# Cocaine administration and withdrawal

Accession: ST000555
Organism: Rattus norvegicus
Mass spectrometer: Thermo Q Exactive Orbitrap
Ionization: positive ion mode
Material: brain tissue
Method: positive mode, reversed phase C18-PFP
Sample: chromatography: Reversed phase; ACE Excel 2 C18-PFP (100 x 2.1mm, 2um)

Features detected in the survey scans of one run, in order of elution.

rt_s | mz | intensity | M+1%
269 | 209.2 | 2.9e5 | -
269 | 227.1 | 2.6e5 | 20
269 | 226.1 | 8.3e5 | -
269 | 199.1 | 2.9e5 | -
269 | 827.0 | 1.4e5 | -
273 | 408.4 | 2.5e5 | 28
274 | 408.3 | 2.9e5 | 25
282 | 256.1 | 1.8e5 | 21
282 | 239.2 | 1.3e5 | 20
283 | 158.3 | 3.8e5 | 10
285 | 911.9 | 1.7e5 | -
286 | 279.2 | 1.6e5 | 18
287 | 95.8 | 3.7e5 | -
289 | 877.4 | 3.1e5 | -
289 | 881.1 | 2.4e5 | -
289 | 946.6 | 2.2e5 | -
289 | 986.4 | 4.3e5 | -
289 | 972.9 | 3.7e5 | -
289 | 929.1 | 2.8e5 | 59
289 | 955.4 | 2.7e5 | -
289 | 926.7 | 2.5e5 | 83
289 | 869.1 | 2.2e5 | -
289 | 879.7 | 2.1e5 | -
289 | 980.0 | 2.1e5 | -
289 | 942.1 | 1.9e5 | -
289 | 903.3 | 1.9e5 | -
289 | 934.8 | 1.8e5 | -
289 | 958.4 | 1.7e5 | -
289 | 932.0 | 1.7e5 | -
290 | 989.1 | 2.8e5 | -
290 | 857.7 | 2.6e5 | 3
290 | 923.5 | 2.3e5 | 57
290 | 961.9 | 2.3e5 | -
290 | 983.6 | 2.2e5 | -
290 | 907.6 | 2.1e5 | -
290 | 896.9 | 2.0e5 | 59
290 | 998.4 | 2.0e5 | -
290 | 992.4 | 2.0e5 | 28
290 | 902.3 | 1.9e5 | -
290 | 991.3 | 1.5e5 | -
290 | 948.1 | 1.5e5 | 50
290 | 892.1 | 1.4e5 | -
290 | 967.5 | 4.8e5 | -
290 | 892.8 | 2.9e5 | -
290 | 882.1 | 2.4e5 | -
290 | 933.1 | 2.3e5 | 31
290 | 943.1 | 2.0e5 | 68
290 | 977.5 | 1.5e5 | -
290 | 939.7 | 1.4e5 | -
291 | 225.3 | 3.6e5 | 12
291 | 984.7 | 2.5e5 | -
291 | 981.0 | 2.2e5 | -
291 | 940.8 | 2.0e5 | -
291 | 921.9 | 1.5e5 | -
291 | 999.8 | 1.5e5 | -
291 | 910.2 | 1.3e5 | -
291 | 995.7 | 2.9e5 | 69
291 | 803.3 | 1.5e5 | 68
291 | 938.6 | 1.4e5 | -
292 | 906.8 | 3.2e5 | -
292 | 878.6 | 2.9e5 | -
292 | 969.4 | 2.6e5 | -
292 | 852.1 | 2.1e5 | -
292 | 826.9 | 1.8e5 | -
292 | 781.0 | 1.7e5 | -
292 | 979.0 | 1.5e5 | -
292 | 937.0 | 3.9e5 | 31
292 | 906.5 | 2.3e5 | 71
292 | 760.1 | 1.8e5 | -
292 | 186.3 | 1.6e5 | -
292 | 972.0 | 1.4e5 | 89
293 | 95.9 | 2.7e5 | -
294 | 834.5 | 1.5e5 | -
297 | 209.2 | 5.0e5 | 18
298 | 468.1 | 2.4e5 | 23
302 | 95.8 | 2.1e5 | -
303 | 306.2 | 4.4e6 | 18
303 | 289.0 | 7.6e5 | 16
303 | 311.3 | 4.8e5 | 20
303 | 288.4 | 2.2e5 | -
305 | 540.2 | 2.3e5 | 34
306 | 341.8 | 2.6e5 | 27
306 | 164.9 | 1.5e5 | -
307 | 246.1 | 1.7e5 | 25
307 | 277.9 | 1.5e5 | -
307 | 260.1 | 1.3e5 | 28
308 | 324.4 | 2.6e6 | 22
308 | 323.6 | 5.0e5 | -
308 | 346.3 | 2.5e5 | 25
308 | 647.1 | 1.7e5 | 40
310 | 332.0 | 3.6e5 | 23
310 | 337.2 | 2.4e5 | 22
311 | 426.2 | 1.4e5 | 33
311 | 198.8 | 2.5e5 | -
314 | 378.2 | 1.3e7 | 20
314 | 361.1 | 3.4e6 | 19
314 | 383.3 | 1.5e6 | 24
314 | 329.9 | 2.8e5 | 24
314 | 335.3 | 1.3e5 | 30
315 | 301.2 | 1.3e5 | -
315 | 279.1 | 3.1e5 | 22
315 | 334.1 | 1.9e5 | -
319 | 290.0 | 1.7e5 | 28
319 | 102.2 | 3.8e5 | -
321 | 542.3 | 2.8e5 | 27
322 | 450.2 | 1.5e7 | 24
322 | 433.1 | 5.4e6 | 23
322 | 455.4 | 3.1e6 | 22
322 | 500.2 | 2.6e5 | 43
322 | 492.1 | 2.4e5 | 45
324 | 368.1 | 2.6e5 | 23
324 | 494.4 | 3.0e5 | 36
324 | 198.8 | 2.4e5 | -
324 | 318.2 | 1.4e5 | 34
325 | 714.2 | 4.5e5 | 42
325 | 719.5 | 1.9e5 | 42
326 | 544.4 | 2.8e5 | 32
326 | 502.3 | 2.4e5 | 34
326 | 520.5 | 4.7e5 | -
327 | 394.2 | 9.5e5 | 26
327 | 478.3 | 4.5e5 | 25
327 | 399.4 | 3.5e5 | 21
327 | 564.1 | 1.6e5 | -
327 | 500.4 | 1.4e5 | -
327 | 542.3 | 1.3e5 | 55
327 | 281.2 | 1.4e5 | -
328 | 522.3 | 1.3e7 | 28
328 | 527.5 | 3.7e6 | 29
328 | 505.1 | 2.7e6 | 28
328 | 370.1 | 8.9e5 | 26
328 | 375.4 | 3.6e5 | 27
330 | 346.2 | 7.2e5 | 26
330 | 351.3 | 2.6e5 | 20
330 | 642.3 | 2.2e5 | 46
330 | 678.8 | 1.4e5 | -
331 | 496.4 | 2.3e5 | 30
331 | 420.1 | 2.0e5 | 36
331 | 425.4 | 1.5e5 | 24
332 | 396.2 | 2.0e6 | 25
332 | 401.4 | 6.2e5 | 33
332 | 778.8 | 2.5e5 | -
332 | 379.3 | 1.9e5 | 30
332 | 777.9 | 1.7e5 | -
332 | 522.4 | 1.2e6 | 31
333 | 594.3 | 9.0e6 | 30
333 | 599.5 | 3.2e6 | 33
333 | 577.2 | 1.4e6 | 30
333 | 480.3 | 7.5e5 | 20
333 | 320.2 | 4.5e5 | 19
333 | 544.4 | 3.4e5 | 37
333 | 502.4 | 2.1e5 | 30
333 | 303.3 | 1.9e5 | -
334 | 372.2 | 1.3e6 | 20
334 | 377.3 | 6.6e5 | 30
334 | 325.3 | 2.9e5 | 28
334 | 730.4 | 2.5e5 | 59
334 | 355.2 | 1.8e5 | 35
334 | 422.2 | 3.4e5 | 30
334 | 427.4 | 2.9e5 | 30
334 | 335.3 | 1.7e5 | 26
335 | 296.2 | 3.6e5 | 23
335 | 301.3 | 2.9e5 | 18
336 | 456.2 | 1.9e5 | 34
336 | 398.2 | 2.5e5 | 25
337 | 403.4 | 1.9e5 | 26
337 | 351.3 | 5.0e5 | 20
337 | 346.2 | 4.2e5 | 35
337 | 343.0 | 1.3e5 | 35
338 | 671.6 | 2.1e6 | 36
338 | 565.2 | 1.8e5 | 27
338 | 167.2 | 1.5e5 | -
338 | 460.4 | 1.5e5 | -
338 | 345.5 | 1.3e5 | -
338 | 666.3 | 4.6e6 | 38
338 | 649.2 | 7.0e5 | 42
339 | 327.3 | 9.0e5 | 23
339 | 353.3 | 4.8e5 | 26
339 | 322.2 | 7.0e5 | 24
339 | 305.3 | 4.8e5 | 19
340 | 732.8 | 1.7e5 | -
341 | 374.1 | 4.3e6 | 22
341 | 734.6 | 3.2e6 | -
341 | 379.3 | 2.2e6 | 23
341 | 735.9 | 1.1e6 | 18
341 | 357.2 | 7.1e5 | 27
341 | 733.5 | 3.1e5 | -
341 | 348.2 | 5.0e5 | 21
342 | 353.3 | 5.3e5 | 21
342 | 331.3 | 2.2e5 | 31
342 | 337.2 | 1.4e5 | 34
344 | 738.4 | 7.0e5 | 40
344 | 378.4 | 1.8e5 | -
344 | 743.7 | 1.8e5 | 54
345 | 324.2 | 2.1e5 | 29
345 | 329.3 | 1.7e5 | 24
347 | 198.9 | 1.4e5 | 23
349 | 355.3 | 2.0e5 | 32
349 | 810.4 | 1.8e5 | 44
350 | 350.2 | 1.5e5 | 32
350 | 87.1 | 4.7e5 | -
350 | 371.0 | 2.1e5 | 29
350 | 619.4 | 1.4e5 | -
350 | 621.3 | 1.3e5 | 56
351 | 391.1 | 2.0e5 | 26
351 | 608.4 | 1.7e5 | -
351 | 739.2 | 3.5e5 | 15
352 | 376.1 | 1.5e6 | 20
352 | 381.4 | 1.1e6 | 26
352 | 738.9 | 6.0e5 | 23
352 | 359.2 | 2.7e5 | 24
352 | 96.8 | 2.6e5 | -
352 | 388.1 | 2.1e5 | 25
352 | 738.0 | 1.5e5 | -
356 | 411.7 | 1.1e6 | -
356 | 810.2 | 9.9e5 | -
356 | 417.4 | 7.7e5 | 27
356 | 454.0 | 4.0e5 | -
356 | 495.6 | 1.4e5 | -
356 | 802.6 | 1.4e5 | -
357 | 811.0 | 6.8e6 | 40
357 | 395.2 | 6.3e6 | 22
357 | 806.7 | 4.4e6 | -
357 | 620.5 | 2.7e5 | 64
357 | 621.2 | 2.3e5 | 33
357 | 805.3 | 1.0e7 | -
358 | 455.1 | 1.3e5 | -
358 | 410.7 | 1.7e5 | -
361 | 207.9 | 2.7e5 | -
361 | 198.8 | 5.4e5 | 15
361 | 330.7 | 5.4e5 | 25
361 | 204.1 | 3.3e5 | -
361 | 314.6 | 1.4e5 | -
361 | 300.1 | 1.3e5 | -
362 | 173.0 | 1.1e6 | -
362 | 326.7 | 5.6e5 | -
362 | 328.8 | 4.9e5 | -
362 | 208.7 | 4.3e5 | 12
362 | 177.0 | 3.8e5 | 7
362 | 161.0 | 2.9e5 | -
362 | 256.8 | 2.5e5 | 10
362 | 332.7 | 2.4e5 | 29
362 | 268.7 | 2.3e5 | 11
362 | 200.9 | 2.1e5 | -
362 | 176.1 | 1.9e5 | -
362 | 328.1 | 1.6e5 | -
362 | 204.8 | 1.3e6 | 13
362 | 206.7 | 8.7e5 | -
362 | 174.9 | 6.8e5 | -
362 | 282.6 | 3.5e5 | -
362 | 329.9 | 2.2e5 | -
362 | 198.2 | 1.4e5 | -
362 | 288.1 | 1.4e5 | -
362 | 288.7 | 1.9e5 | -
364 | 410.9 | 2.5e5 | -
365 | 654.2 | 1.5e5 | 51
366 | 604.3 | 1.6e5 | 43
367 | 608.3 | 2.0e5 | 51
367 | 338.4 | 2.7e5 | 31
368 | 102.2 | 3.8e5 | -
368 | 700.3 | 1.3e5 | 37
369 | 145.2 | 1.3e5 | -
374 | 630.2 | 2.1e5 | 50
375 | 186.9 | 3.2e5 | -
375 | 153.1 | 1.9e5 | -
375 | 181.0 | 7.1e5 | -
375 | 139.1 | 3.3e5 | -
375 | 206.6 | 2.1e5 | -
375 | 175.0 | 1.7e5 | -
375 | 208.7 | 1.5e5 | -
376 | 125.1 | 2.3e5 | -
377 | 180.3 | 1.7e5 | -
377 | 96.1 | 2.9e5 | -
377 | 182.0 | 3.8e5 | -
378 | 96.8 | 1.3e6 | 3
378 | 195.8 | 2.0e6 | 14
380 | 193.9 | 1.5e5 | -
386 | 195.2 | 2.4e5 | -
386 | 165.0 | 2.5e5 | -
386 | 209.8 | 2.1e5 | -
400 | 91.0 | 5.3e5 | 5
